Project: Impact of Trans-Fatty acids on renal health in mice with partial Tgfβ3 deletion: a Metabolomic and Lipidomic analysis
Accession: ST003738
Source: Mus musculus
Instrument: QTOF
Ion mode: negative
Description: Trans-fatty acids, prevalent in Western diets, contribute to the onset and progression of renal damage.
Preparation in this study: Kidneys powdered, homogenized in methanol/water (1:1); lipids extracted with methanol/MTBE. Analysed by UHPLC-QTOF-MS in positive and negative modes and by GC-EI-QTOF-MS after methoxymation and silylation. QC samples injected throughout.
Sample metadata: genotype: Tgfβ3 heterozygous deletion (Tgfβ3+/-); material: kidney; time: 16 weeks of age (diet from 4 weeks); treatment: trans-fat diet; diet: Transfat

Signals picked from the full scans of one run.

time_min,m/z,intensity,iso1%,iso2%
13.42,677.432,1.0e3,-,-
13.44,661.369,2.6e3,43,-
13.44,894.083,2.0e3,-,-
13.44,829.489,1.4e3,-,-
13.45,679.431,2.2e3,48,-
13.45,749.415,2.0e3,-,-
13.47,201.896,1.1e3,-,-
13.47,669.402,9.7e2,-,-
13.49,663.368,2.2e3,-,-
13.49,166.866,1.4e3,-,-
13.52,927.519,1.4e3,67,-
13.52,1112.730,1.1e3,85,-
13.54,821.534,3.7e3,-,-
13.54,126.936,1.2e3,-,-
13.54,243.890,1.2e3,-,-
13.55,761.576,3.2e3,-,-
13.55,982.453,1.6e3,-,-
13.55,1014.487,1.4e3,-,-
13.55,1051.444,1.4e3,59,-
13.55,889.120,1.3e3,-,-
13.55,1013.511,1.2e3,-,-
13.55,1050.439,1.1e3,-,-
13.55,791.588,9.8e2,-,-
13.57,983.458,2.3e3,51,-
13.57,165.939,1.8e3,-,-
13.57,828.500,1.5e3,-,-
13.57,877.561,1.1e3,-,-
13.59,922.479,2.1e3,56,-
13.59,1019.506,1.8e3,62,39
13.60,784.547,1.7e3,54,-
13.60,717.524,1.5e3,-,-
13.60,1028.453,1.4e3,54,-
13.62,912.518,2.5e3,50,-
13.62,990.466,1.2e3,-,-
13.62,991.531,1.1e3,-,-
13.62,789.530,1.1e3,-,-
13.62,906.501,1.0e3,-,-
13.64,990.029,2.8e3,115,-
13.64,244.972,1.3e3,-,-
13.64,967.476,1.0e3,-,-
13.65,760.549,3.4e3,-,-
13.65,199.900,2.3e3,-,-
13.65,954.499,1.5e3,-,-
13.65,841.542,1.3e3,-,-
13.65,924.483,1.1e3,-,-
13.67,758.497,3.4e3,-,-
13.69,999.511,1.4e3,-,-
13.69,976.424,1.3e3,-,-
13.69,1013.032,1.1e3,195,-
13.70,1064.477,1.6e3,77,58
13.70,966.471,1.2e3,-,-
13.70,1095.492,9.5e2,-,-
13.72,996.489,3.5e3,62,48
13.72,908.435,3.3e3,48,36
13.72,907.430,2.8e3,-,-
13.72,1048.497,1.3e3,58,-
13.74,804.479,3.0e3,48,-
13.74,840.531,2.5e3,69,-
13.74,981.514,1.7e3,-,-
13.74,1054.519,1.4e3,94,-
13.75,105.014,2.9e3,-,-
13.75,759.502,1.8e3,-,-
13.75,1109.471,1.3e3,-,-
13.75,910.516,1.1e3,-,-
13.77,906.110,1.3e3,-,-
13.79,832.554,1.8e3,-,-
13.79,373.045,1.5e3,-,-
13.79,927.424,1.2e3,69,-
13.80,902.545,2.8e3,63,-
13.80,225.005,1.3e3,-,-
13.80,838.560,9.6e2,-,-
13.82,1000.500,1.2e3,-,-
13.82,860.437,1.0e3,-,-
13.84,950.492,1.5e3,-,-
13.85,872.550,3.0e3,-,-
13.85,980.511,3.0e3,-,-
13.85,886.522,2.0e3,-,-
13.85,837.560,1.6e3,-,-
13.87,743.539,2.3e3,-,-
13.87,868.464,2.3e3,78,40
13.87,951.418,1.6e3,-,-
13.87,303.233,1.5e3,-,-
13.87,793.536,1.4e3,79,-
13.87,255.232,1.3e3,-,-
13.89,872.479,1.7e3,56,-
13.89,925.443,1.2e3,67,-
13.89,997.422,9.6e2,-,-
13.90,838.433,1.3e3,62,-
13.90,954.429,9.7e2,-,-
13.92,736.549,2.2e3,-,-
13.92,225.006,1.5e3,-,-
13.92,836.481,1.5e3,-,-
13.92,942.468,1.4e3,65,-
13.92,887.517,1.2e3,-,-
13.92,901.480,1.1e3,-,-
13.92,965.528,1.1e3,73,-
13.92,882.430,1.0e3,-,-
13.92,887.443,9.5e2,-,-
13.94,808.503,3.4e3,-,-
13.94,952.423,2.4e3,-,-
13.94,963.536,2.2e3,-,-
13.94,932.511,1.7e3,-,-
13.94,1017.483,1.3e3,-,-
13.94,1023.539,1.1e3,-,-
13.95,937.608,1.7e3,57,-
13.97,1000.041,1.5e3,66,-
13.97,817.535,1.3e3,-,-
13.97,975.499,1.2e3,-,-
13.97,431.977,9.5e2,-,-
13.99,1003.511,3.7e3,-,-
13.99,150.009,1.1e3,-,-
13.99,1023.044,9.7e2,-,-
14.00,1040.478,1.5e3,75,-
14.00,818.537,1.4e3,-,-
14.00,879.532,1.0e3,-,-
14.00,957.516,1.0e3,-,-
14.00,911.526,9.8e2,-,-
14.02,816.533,2.6e3,-,-
14.02,1000.521,1.8e3,-,-
14.02,940.537,1.4e3,-,-
14.04,972.490,3.4e3,56,52
14.04,1004.510,2.1e3,-,-
14.04,1030.518,1.3e3,-,-
14.04,151.923,1.1e3,-,-
14.05,584.526,3.3e3,48,-
14.05,683.443,1.7e3,-,-
14.05,1006.520,1.3e3,87,-
14.05,1024.504,1.1e3,74,-
14.05,244.972,9.7e2,-,-
14.05,1042.483,9.7e2,-,-
14.05,217.861,9.6e2,-,-
14.07,163.923,2.5e3,-,-
14.07,878.530,2.1e3,-,-
14.07,221.025,1.9e3,-,-
14.07,819.541,1.6e3,55,-
14.07,1016.478,1.3e3,-,-
14.09,823.565,2.7e3,-,-
14.09,963.134,1.3e3,-,-
14.10,979.508,3.0e3,-,-
14.10,878.585,1.9e3,-,-
14.10,108.989,1.2e3,-,-
14.10,210.949,1.1e3,-,-
14.10,989.510,1.1e3,-,-
14.10,1153.457,9.5e2,-,-
14.12,948.490,2.8e3,-,-
14.12,900.576,1.9e3,57,-
14.12,1085.472,1.4e3,-,-
14.12,254.936,1.3e3,-,-
14.12,910.615,1.2e3,-,-
14.12,707.443,1.2e3,-,-
14.12,737.552,1.2e3,-,-
14.14,696.496,1.8e3,-,-
14.14,839.504,1.7e3,-,-
14.14,1031.530,1.5e3,-,-
14.14,1001.510,1.1e3,-,-
14.15,938.534,3.6e3,49,-
14.15,962.135,1.4e3,-,-
14.15,921.612,1.3e3,-,-
14.15,1036.551,1.3e3,-,-
14.15,102.933,1.2e3,-,-
14.15,295.992,1.1e3,-,-
14.17,281.007,2.4e3,-,-
14.17,1013.049,1.9e3,109,-
14.17,893.085,1.1e3,-,-
14.17,447.978,1.1e3,-,-
14.19,608.526,3.0e3,47,-
14.19,838.501,2.9e3,-,-
14.19,949.493,1.4e3,-,-
14.19,916.448,1.2e3,-,-
14.19,948.153,1.2e3,76,-
14.19,892.086,1.2e3,-,-
14.20,299.937,1.2e3,-,-
14.20,608.037,1.1e3,-,-
14.20,915.448,1.0e3,-,-
14.20,128.932,9.5e2,-,-
14.22,786.563,3.8e3,48,-
14.22,127.870,2.6e3,-,-
14.22,253.919,2.5e3,-,-
14.22,879.573,1.4e3,-,-
14.22,798.561,1.3e3,67,-
14.22,936.512,1.0e3,-,-
14.22,128.877,9.9e2,-,-
14.24,933.447,2.8e3,-,-
14.24,922.499,1.3e3,-,-
14.24,906.488,1.2e3,-,-
14.24,376.927,1.0e3,-,-
14.24,1001.433,1.0e3,-,-
14.24,964.130,9.5e2,-,-
14.25,934.451,3.8e3,44,35
14.25,734.498,1.7e3,48,-
14.27,893.551,1.6e3,-,-
14.27,918.472,1.6e3,72,47
14.27,1002.440,1.2e3,68,-
14.29,993.483,1.2e3,-,-
14.29,136.909,1.0e3,-,-
14.30,945.565,1.2e3,-,-
14.30,928.562,1.0e3,-,-
14.30,854.508,1.0e3,-,-
14.32,672.497,1.9e3,-,-
14.34,956.515,2.4e3,-,-
14.34,888.450,1.1e3,-,-
14.35,876.499,1.8e3,-,-
14.35,941.510,1.1e3,-,-
14.35,977.509,1.0e3,-,-
14.37,785.516,3.1e3,-,-
14.37,908.513,2.2e3,-,-
14.37,992.480,1.9e3,-,-
14.37,916.539,1.1e3,-,-
14.39,953.440,1.6e3,75,-
14.39,864.501,1.2e3,-,-
14.39,923.497,1.2e3,-,-
14.39,892.537,1.0e3,-,-
14.39,994.482,1.0e3,73,-
14.40,886.453,2.1e3,-,-
14.40,769.540,1.9e3,-,-
14.40,877.498,1.1e3,-,-
14.40,966.493,1.1e3,-,-
14.42,926.496,3.1e3,-,-
14.42,944.561,2.3e3,-,-
14.44,908.445,1.7e3,-,-
14.44,980.445,1.2e3,-,-
14.45,299.027,2.1e3,-,-
14.45,847.441,1.8e3,-,-
14.45,850.494,1.6e3,-,-
14.45,913.524,1.6e3,-,-
14.45,952.464,1.2e3,-,-
14.45,887.457,1.1e3,-,-
14.45,872.497,9.6e2,-,-
14.47,955.518,3.7e3,-,-
14.47,303.233,1.6e3,-,-
14.47,907.447,1.2e3,-,-
14.47,865.451,1.1e3,-,-
14.47,786.518,9.6e2,-,-
14.49,927.496,2.4e3,55,-
14.49,1024.930,1.0e3,-,-
14.50,898.500,3.1e3,49,-
14.50,977.435,2.0e3,-,-
14.50,968.485,1.9e3,87,-
14.50,1045.935,1.6e3,-,-
14.52,895.474,2.9e3,51,-
14.52,830.946,2.9e3,-,-
14.52,979.444,2.1e3,-,-
14.52,951.461,2.0e3,-,-
14.52,977.526,1.8e3,62,-
14.52,846.436,1.7e3,-,-
14.52,864.448,1.6e3,-,-
14.52,914.451,1.4e3,-,-
14.52,849.498,1.1e3,-,-
14.52,946.491,9.7e2,72,-
14.54,894.480,2.9e3,-,-
14.54,912.527,2.5e3,-,-
14.54,878.504,1.4e3,69,-
14.54,898.562,1.3e3,-,-
14.54,1037.477,1.2e3,-,-
14.54,1023.437,1.0e3,-,-
14.55,941.475,1.4e3,-,-
14.55,1046.427,1.3e3,-,-
14.57,962.468,1.6e3,69,33
14.59,862.498,2.1e3,-,-
14.59,915.448,9.9e2,-,-
14.60,978.440,3.6e3,-,-
14.60,900.426,9.7e2,-,-
14.62,991.037,2.3e3,114,-
14.64,980.937,2.2e3,-,-
14.64,1005.521,1.5e3,-,-
14.65,929.531,1.4e3,-,-
14.67,831.582,3.2e3,-,-
14.67,986.479,2.3e3,-,-
14.67,883.512,1.5e3,-,-
14.67,1017.499,1.3e3,-,-
14.67,1030.522,1.2e3,-,-
14.69,988.546,2.2e3,67,-
14.69,796.528,2.0e3,-,-
14.69,1026.485,9.5e2,-,-
14.70,892.442,2.8e3,51,-
14.70,891.436,2.0e3,-,-
14.70,864.567,1.8e3,49,-
14.70,1052.455,1.8e3,-,-
14.70,117.930,9.7e2,-,-
14.72,1030.473,2.7e3,54,-
14.72,976.501,1.4e3,-,-
14.74,984.469,3.4e3,-,-
14.74,1053.460,2.3e3,58,-
14.74,1016.501,2.2e3,-,-
14.74,882.488,2.1e3,-,-
14.74,1015.516,1.9e3,-,-
14.74,987.479,1.8e3,45,-
14.74,964.541,1.5e3,68,-
14.74,975.512,1.2e3,-,-
14.74,1089.507,1.1e3,-,-
14.75,1021.521,3.0e3,58,-
14.75,1001.517,1.1e3,-,-
14.77,1029.520,1.6e3,-,-
14.77,1121.445,1.1e3,64,-
14.77,856.587,9.7e2,-,-
14.80,816.573,2.9e3,55,-
14.80,842.548,1.5e3,-,-
14.80,922.565,1.4e3,-,-
14.80,102.934,1.1e3,-,-
14.80,281.985,1.1e3,-,-
14.82,759.561,1.0e3,-,-
14.84,840.581,2.8e3,48,-
14.85,884.495,1.3e3,-,-
14.87,761.517,3.4e3,-,-
14.87,867.436,3.1e3,-,-
14.89,858.490,3.4e3,52,-
14.89,936.433,1.2e3,-,-
14.89,853.469,1.1e3,-,-
14.89,74.991,1.0e3,-,-
14.90,852.481,1.2e3,-,-
14.92,786.562,1.7e3,-,-
14.94,1050.502,1.7e3,-,-
14.94,123.005,1.4e3,-,-
14.95,986.504,9.8e2,-,-
14.97,973.555,2.5e3,-,-
14.97,1014.532,2.1e3,-,-
14.97,1040.538,1.1e3,104,-
14.99,745.554,2.4e3,-,-
14.99,777.606,1.3e3,-,-
14.99,875.571,9.5e2,-,-
15.02,972.554,3.8e3,-,-
15.02,976.131,3.5e3,-,-
15.02,984.506,1.8e3,-,-
15.02,795.544,1.8e3,-,-
15.02,1009.541,1.4e3,-,-
15.02,1051.503,1.0e3,-,-
15.02,814.636,9.7e2,-,-
15.04,1013.528,3.0e3,-,-
15.04,700.524,3.0e3,41,-
15.04,983.521,2.4e3,-,-
15.04,966.538,1.9e3,98,45
15.04,829.095,1.6e3,-,-
15.04,1063.490,1.1e3,-,-
15.05,981.523,3.4e3,-,-
15.05,951.509,1.8e3,-,-
15.05,821.556,1.8e3,-,-
15.05,355.029,1.4e3,-,-
15.05,919.550,1.0e3,-,-
15.05,1095.493,9.6e2,-,-
15.07,977.132,3.4e3,-,-
15.07,110.984,1.9e3,-,-
15.07,199.900,1.1e3,-,-
15.07,209.928,1.0e3,-,-
15.07,96.939,9.6e2,-,-
15.09,93.909,1.8e3,-,-
15.09,769.544,1.2e3,-,-
15.09,166.994,1.1e3,-,-
15.09,307.856,1.0e3,-,-
15.09,968.525,1.0e3,-,-
15.09,964.136,9.5e2,-,-
15.10,790.582,3.4e3,-,-
15.10,950.505,3.0e3,-,-
15.10,1018.497,1.4e3,77,59
15.10,339.987,1.1e3,-,-
15.10,1002.514,1.1e3,-,-
15.10,948.569,1.1e3,-,-
15.12,923.628,2.8e3,62,-
15.12,952.503,1.7e3,-,-
15.12,979.130,1.5e3,65,-
15.12,816.616,1.4e3,-,-
15.12,830.494,1.1e3,-,-
15.12,1035.528,9.7e2,-,-
15.14,751.458,1.3e3,-,-
15.14,725.458,1.0e3,-,-
15.14,756.075,9.8e2,-,-
15.15,963.140,9.9e2,-,-
15.15,459.002,9.9e2,-,-
15.19,909.519,2.9e3,-,-
15.19,985.452,1.3e3,-,-
15.19,989.531,1.1e3,73,-
15.19,373.956,1.0e3,-,-
15.19,1004.689,1.0e3,-,-
15.20,794.547,2.5e3,-,-
15.20,934.526,2.0e3,-,-
15.20,127.870,1.4e3,-,-
15.20,872.456,1.2e3,68,-
15.20,1054.445,9.7e2,-,-
15.22,986.453,2.0e3,-,-
15.22,920.463,1.8e3,-,-
15.22,1140.760,1.6e3,60,-
15.24,903.482,1.5e3,60,-
15.24,821.636,1.2e3,-,-
15.25,709.461,2.4e3,47,-
15.25,822.545,1.1e3,-,-
15.27,906.508,1.3e3,65,-
15.27,1027.527,1.2e3,-,-
15.29,857.516,2.0e3,-,-
15.29,1004.045,1.4e3,156,-
15.29,959.460,1.2e3,-,-
15.29,692.479,1.1e3,-,-
15.30,928.565,1.6e3,-,-
15.30,126.881,9.7e2,-,-
15.32,910.504,2.0e3,-,-
15.32,934.508,1.5e3,-,-
15.32,896.543,1.4e3,64,-
15.32,931.452,1.1e3,-,-
15.32,327.184,1.0e3,-,-
15.34,269.131,1.6e3,-,-
15.34,225.007,1.4e3,-,-
15.34,870.516,1.2e3,-,-
